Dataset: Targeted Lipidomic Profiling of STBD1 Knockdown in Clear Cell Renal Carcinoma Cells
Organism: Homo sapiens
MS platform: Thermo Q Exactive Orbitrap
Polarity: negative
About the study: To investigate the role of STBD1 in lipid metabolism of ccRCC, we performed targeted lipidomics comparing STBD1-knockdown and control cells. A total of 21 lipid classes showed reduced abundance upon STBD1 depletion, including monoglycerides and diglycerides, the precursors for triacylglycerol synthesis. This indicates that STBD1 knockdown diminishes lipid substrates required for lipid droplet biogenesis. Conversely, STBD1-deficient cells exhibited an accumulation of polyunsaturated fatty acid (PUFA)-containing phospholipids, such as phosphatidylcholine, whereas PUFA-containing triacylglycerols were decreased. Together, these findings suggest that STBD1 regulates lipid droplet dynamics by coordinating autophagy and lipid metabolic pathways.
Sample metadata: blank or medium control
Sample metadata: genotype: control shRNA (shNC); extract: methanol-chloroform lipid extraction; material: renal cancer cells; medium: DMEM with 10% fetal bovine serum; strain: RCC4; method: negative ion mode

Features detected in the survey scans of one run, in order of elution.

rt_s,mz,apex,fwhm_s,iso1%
716,746.570,5.0e4,8,48
716,672.495,5.0e4,6,-
716,1060.714,4.8e4,8,-
716,1058.634,4.5e4,6,-
716,362.941,4.3e4,117,-
716,1021.578,3.7e4,6,94
716,674.491,3.5e4,6,-
716,984.627,3.3e4,10,-
716,317.951,3.0e4,18,-
716,944.568,2.3e4,10,-
716,576.865,2.2e4,36,-
716,226.966,2.1e4,75,-
716,206.942,1.8e4,21,-
716,208.065,1.7e4,13,-
716,228.903,1.6e4,62,-
716,370.887,1.4e4,70,-
716,624.867,1.4e4,67,-
716,358.861,1.3e4,15,-
716,398.887,1.0e4,70,-
718,893.684,4.5e4,6,-
718,935.581,2.3e4,15,-
718,458.867,2.2e4,15,-
718,243.124,2.0e4,45,-
718,402.885,1.6e4,55,-
718,332.922,1.6e4,16,-
718,508.877,1.6e4,83,-
718,562.824,1.6e4,75,-
718,512.167,1.4e4,42,-
718,531.884,1.4e4,26,-
718,225.149,1.4e4,58,-
718,275.150,1.2e4,41,-
718,227.894,1.2e4,14,-
718,784.827,1.1e4,16,-
719,886.615,8.9e4,8,59
719,527.447,3.9e4,7,-
719,430.927,3.4e4,96,59
719,970.594,2.4e4,10,-
719,1002.566,2.0e4,29,-
719,574.849,2.0e4,36,-
719,400.910,2.0e4,27,-
719,304.914,2.0e4,41,-
719,248.955,1.9e4,15,-
719,928.582,1.9e4,7,-
719,556.878,1.8e4,23,-
719,913.675,1.7e4,13,-
719,912.672,1.7e4,23,-
719,1565.960,1.6e4,24,-
719,393.894,1.5e4,20,-
719,328.169,1.4e4,31,-
719,312.885,1.2e4,34,-
719,463.896,1.1e4,28,-
719,206.082,1.0e4,29,-
721,864.577,1.0e5,7,70
721,782.652,9.6e4,8,-
721,862.578,9.2e4,7,-
721,840.574,7.0e4,13,44
721,866.590,6.9e4,15,50
721,742.576,6.1e4,13,34
721,954.599,4.8e4,13,52
721,909.566,2.2e4,8,-
721,394.891,2.1e4,16,-
721,257.139,1.8e4,29,-
721,265.951,1.6e4,65,-
721,457.318,1.5e4,42,-
723,726.523,9.3e4,7,-
723,724.526,7.8e4,7,49
723,758.592,6.3e4,5,-
723,848.617,2.7e4,8,-
723,976.550,2.6e4,11,-
723,1337.868,2.2e4,7,-
723,870.662,1.8e4,8,-
723,780.593,1.7e4,12,-
724,995.664,4.3e4,13,86
724,822.602,3.9e4,6,51
724,657.562,3.5e4,15,-
724,880.690,3.1e4,10,-
724,205.839,1.9e4,26,-
724,1131.640,1.8e4,10,-
724,985.636,1.5e4,10,-
724,799.671,1.4e4,10,-
724,328.904,1.2e4,52,-
724,344.136,1.0e4,15,-
726,1004.726,7.6e4,6,67
726,778.566,6.4e4,18,59
726,1063.652,2.6e4,11,-
726,698.509,2.5e4,15,-
726,663.848,1.6e4,12,-
726,850.665,1.4e4,7,-
728,901.663,2.5e4,8,-
728,824.617,2.4e4,11,57
728,248.966,1.2e4,12,-
729,922.661,1.0e5,8,-
729,833.677,9.4e4,11,50
731,947.660,3.1e4,7,57
731,281.213,1.0e4,7,-
731,335.892,9.9e3,29,-
733,226.962,1.4e4,65,-
733,744.591,1.3e4,15,-
733,918.806,1.1e4,11,-
733,760.842,1.1e4,7,-
733,352.912,9.8e3,13,-
733,532.867,9.6e3,10,-
734,1221.821,3.2e4,8,80
734,315.834,1.8e4,42,-
734,858.624,1.4e4,28,84
736,1207.813,2.3e4,7,-
736,214.783,1.1e4,52,-
737,700.527,1.1e4,11,-
739,657.579,1.1e5,7,39
739,992.664,9.9e4,8,71
739,656.577,8.3e4,7,-
739,1316.769,7.6e4,7,76
739,845.680,4.7e4,10,-
739,683.595,4.1e4,15,-
739,1197.784,2.0e4,7,-
739,253.145,1.3e4,37,-
739,740.848,1.2e4,46,-
739,317.161,1.1e4,16,-
739,209.082,1.1e4,8,-
739,331.177,1.1e4,25,-
739,219.878,1.0e4,36,-
739,712.840,1.0e4,23,-
741,892.609,7.7e4,8,58
741,914.647,5.8e4,7,73
741,1238.753,4.9e4,7,-
741,754.567,4.8e4,7,-
741,1384.755,3.4e4,7,89
741,637.589,2.7e4,10,-
741,1240.755,2.4e4,7,-
741,512.167,1.7e4,42,-
741,1265.982,1.7e4,47,-
741,751.567,1.6e4,8,-
741,1465.970,1.4e4,70,-
741,213.015,1.3e4,51,-
741,447.910,1.1e4,10,-
741,890.665,1.0e4,13,-
741,597.858,1.0e4,19,-
741,355.159,9.7e3,34,-
742,866.593,6.2e4,8,55
742,966.648,5.6e4,8,67
742,864.594,4.6e4,7,71
742,888.632,4.1e4,7,-
742,956.617,2.5e4,10,-
742,257.939,1.7e4,78,-
742,443.898,1.1e4,51,-
742,342.237,1.1e4,23,-
742,388.859,1.1e4,23,-
742,205.051,1.0e4,13,-
742,316.939,9.7e3,19,-
744,710.632,7.8e4,7,-
744,700.602,6.7e4,7,55
744,682.593,4.9e4,16,-
744,692.621,4.8e4,13,52
744,824.610,3.4e4,7,70
744,709.611,2.9e4,8,-
744,340.941,1.9e4,25,-
744,595.860,1.6e4,52,-
744,386.863,1.6e4,78,-
744,696.784,1.5e4,31,-
744,395.909,1.4e4,54,-
744,420.897,1.4e4,6,-
744,343.249,1.3e4,36,-
744,269.140,1.2e4,19,-
744,599.872,1.2e4,18,-
744,443.302,1.1e4,24,-
744,230.900,1.1e4,46,-
744,216.132,1.0e4,20,-
746,740.642,1.9e4,11,-
746,490.824,1.4e4,64,-
746,807.600,1.4e4,13,-
746,774.801,1.4e4,47,-
746,464.879,1.4e4,54,-
746,644.852,1.3e4,52,-
746,590.825,1.2e4,10,-
747,695.595,8.6e4,6,39
747,792.582,6.6e4,6,52
747,714.524,3.4e4,6,-
747,712.526,2.9e4,6,-
747,730.613,2.8e4,6,-
747,848.619,2.0e4,6,-
747,706.813,1.8e4,68,-
747,684.617,1.8e4,6,-
747,530.867,9.9e3,11,-
749,858.659,5.9e4,6,-
750,652.590,5.4e4,7,-
750,642.561,4.5e4,7,-
750,589.902,1.8e4,67,-
750,501.862,1.2e4,49,-
750,569.849,1.1e4,28,-
750,314.242,9.9e3,41,-
752,910.661,8.7e4,8,49
752,1044.758,7.0e4,7,64
752,859.660,6.6e4,10,46
752,1112.744,2.4e4,7,-
752,892.567,2.3e4,10,-
752,812.619,2.1e4,8,-
752,248.966,1.3e4,23,-
752,730.821,1.3e4,52,-
754,864.671,6.4e4,8,-
754,866.670,3.5e4,7,-
754,956.652,3.4e4,7,55
754,255.822,1.8e4,57,-
754,960.554,1.7e4,11,-
754,786.604,1.1e4,10,-
754,766.787,1.1e4,31,-
754,1028.541,1.0e4,7,-
755,824.580,5.7e4,10,39
755,692.854,1.9e4,31,-
755,947.771,1.5e4,28,50
755,814.551,1.1e4,7,-
757,1076.700,1.1e5,7,59
757,1222.704,7.2e4,8,62
757,1035.733,4.7e4,7,73
757,1290.691,3.0e4,7,-
757,1145.691,2.8e4,8,103
757,1103.714,1.5e4,7,-
757,241.108,1.4e4,55,-
757,285.171,1.1e4,46,-
759,668.576,5.6e4,7,-
759,206.942,1.5e4,33,-
759,790.598,9.6e3,15,-
760,643.533,4.2e4,7,-
760,712.840,1.3e4,20,-
760,850.785,1.2e4,28,65
760,208.098,1.0e4,24,-
760,210.077,9.7e3,16,-
762,1250.797,4.3e4,8,-
762,229.920,2.4e4,31,-
762,1318.783,2.1e4,6,-
762,860.848,2.0e4,39,-
762,766.401,1.9e4,6,-
762,231.871,1.7e4,20,-
762,674.519,1.6e4,6,-
762,390.892,1.5e4,54,-
762,854.831,1.4e4,51,-
762,784.830,1.3e4,42,-
762,285.909,1.2e4,21,-
762,691.537,1.1e4,18,-
762,731.834,1.1e4,31,-
762,429.151,1.0e4,28,-
762,368.268,1.0e4,10,-
763,473.283,8.2e4,10,40
763,684.548,8.0e4,6,-
763,675.517,5.8e4,6,48
763,221.155,3.7e4,13,-
763,702.535,2.8e4,10,-
763,604.872,2.6e4,78,-
763,782.609,2.5e4,21,79
763,885.708,2.3e4,18,83
763,850.820,2.3e4,18,-
763,338.198,2.0e4,13,-
763,732.592,1.6e4,8,-
763,440.890,1.5e4,116,-
763,241.946,1.4e4,29,-
763,824.770,1.4e4,26,-
763,335.891,1.4e4,15,-
763,429.860,1.3e4,15,-
763,844.802,1.3e4,44,-
763,894.581,1.3e4,10,-
763,757.417,1.2e4,6,-
763,918.807,1.1e4,8,-
763,579.841,9.8e3,11,-
765,758.607,1.1e5,11,49
765,826.594,2.3e4,15,-
765,344.136,1.8e4,16,-
765,307.852,1.3e4,26,-
765,762.774,1.2e4,15,-
765,511.885,1.2e4,49,-
765,433.875,1.0e4,47,-
767,963.612,2.0e4,15,-
767,643.851,1.3e4,47,-
767,1565.962,1.2e4,13,-
767,328.169,1.2e4,18,-
768,711.560,7.6e4,7,36
768,662.831,1.7e4,65,-
768,701.533,1.6e4,11,-
768,710.564,1.6e4,7,-
768,851.663,1.4e4,7,-
768,633.823,1.1e4,15,-
770,995.666,6.6e4,13,58
770,680.620,6.5e4,7,45
770,670.592,5.9e4,7,-
770,1063.654,4.2e4,13,59
770,1131.642,2.8e4,10,-
770,985.637,2.5e4,10,-
770,799.671,2.1e4,10,-
770,982.674,1.9e4,10,66
770,1053.626,1.8e4,7,-
770,1199.630,1.7e4,8,74
770,1121.613,1.6e4,10,-
770,532.866,1.4e4,31,-
772,317.831,1.7e4,31,-
772,834.800,1.5e4,20,-
772,918.655,1.4e4,10,87
772,220.877,1.1e4,28,-
773,914.687,7.0e4,21,63
773,888.671,4.5e4,21,57
775,956.658,1.4e4,10,-
778,1088.744,1.0e5,6,73
778,781.509,9.6e4,6,-
778,646.614,9.1e4,6,-
778,791.537,7.9e4,6,-
778,771.479,5.3e4,6,-
778,754.657,5.0e4,8,-
778,744.629,4.4e4,6,-
778,718.614,4.0e4,16,-
778,776.814,3.2e4,6,-
778,560.809,2.8e4,10,-
780,782.832,5.0e4,224,-
780,792.860,4.7e4,11,-
780,771.641,4.0e4,8,-
780,640.841,3.8e4,170,-
781,436.877,7.1e4,9,-
781,468.897,5.9e4,11,-
781,333.938,5.4e4,13,-
781,962.609,4.0e4,13,-
781,786.843,3.7e4,18,-
781,271.192,3.4e4,177,-
781,391.897,3.3e4,13,-
781,226.966,3.2e4,16,-
781,443.866,2.6e4,60,-
781,322.914,2.4e4,24,-
781,379.268,2.2e4,16,-
781,390.902,1.9e4,21,-
781,393.894,1.8e4,28,-
783,242.943,1.1e5,16,-
783,955.606,9.7e4,8,44
783,650.869,7.2e4,155,-
783,1091.578,6.4e4,8,-
783,473.306,5.9e4,9,-
783,572.852,5.8e4,11,-
783,941.662,5.8e4,9,-
783,221.154,5.3e4,9,-
783,680.620,4.9e4,11,-
783,621.603,4.3e4,6,-
783,213.149,3.7e4,14,-
783,241.144,3.6e4,14,-
783,312.205,3.6e4,14,-
783,453.927,3.5e4,13,-
783,201.940,3.4e4,11,-
783,254.926,3.4e4,11,-
783,322.905,3.3e4,18,-
783,434.863,3.3e4,70,-
783,317.951,3.2e4,14,-
783,269.155,3.0e4,41,-
783,294.953,2.9e4,29,-
783,207.139,2.8e4,19,-
783,498.915,2.8e4,95,-
783,205.988,2.7e4,14,-
783,1030.597,2.6e4,16,-
783,594.843,2.2e4,23,-
783,526.855,2.2e4,21,-
783,283.228,1.9e4,21,-
784,473.283,1.0e5,9,-
784,582.881,1.0e5,55,-
784,666.511,9.6e4,234,-
784,1023.593,7.3e4,6,-
784,868.605,7.2e4,6,55
784,368.890,6.9e4,19,-
784,718.638,6.0e4,5,-
784,236.105,5.4e4,13,-
784,537.901,4.4e4,23,-
784,536.884,4.3e4,13,-
784,469.913,4.0e4,21,-
784,850.819,4.0e4,5,-
784,823.766,3.2e4,208,-
784,605.889,3.1e4,122,-
784,300.902,2.9e4,11,-
784,720.614,2.7e4,13,-
786,708.607,5.5e4,6,-
786,728.642,4.1e4,6,-
786,203.060,3.9e4,88,-
786,1004.579,3.0e4,5,-
786,936.594,2.9e4,6,-
786,400.910,2.9e4,5,-
786,598.857,1.8e4,18,-
788,850.631,3.6e4,7,-
789,433.875,1.3e4,24,-
789,281.213,1.2e4,10,-
789,309.208,1.2e4,10,-
789,762.774,1.1e4,15,-
791,658.813,1.3e4,11,-
791,269.140,1.2e4,10,-
791,599.872,1.1e4,15,-
791,250.145,1.0e4,24,-
793,335.891,1.2e4,52,-
793,214.783,9.5e3,11,-
794,861.709,9.5e4,21,52
794,929.695,2.6e4,11,48
794,997.681,1.5e4,10,-
796,325.863,1.8e4,53,-
796,530.868,1.0e4,10,-
798,798.609,1.1e4,10,-
799,255.822,2.1e4,21,-
799,583.886,1.1e4,13,-
801,884.721,1.0e5,8,50
801,874.690,5.0e4,15,-
801,762.624,4.8e4,8,-
801,435.895,1.5e4,53,-
801,512.167,1.2e4,51,-
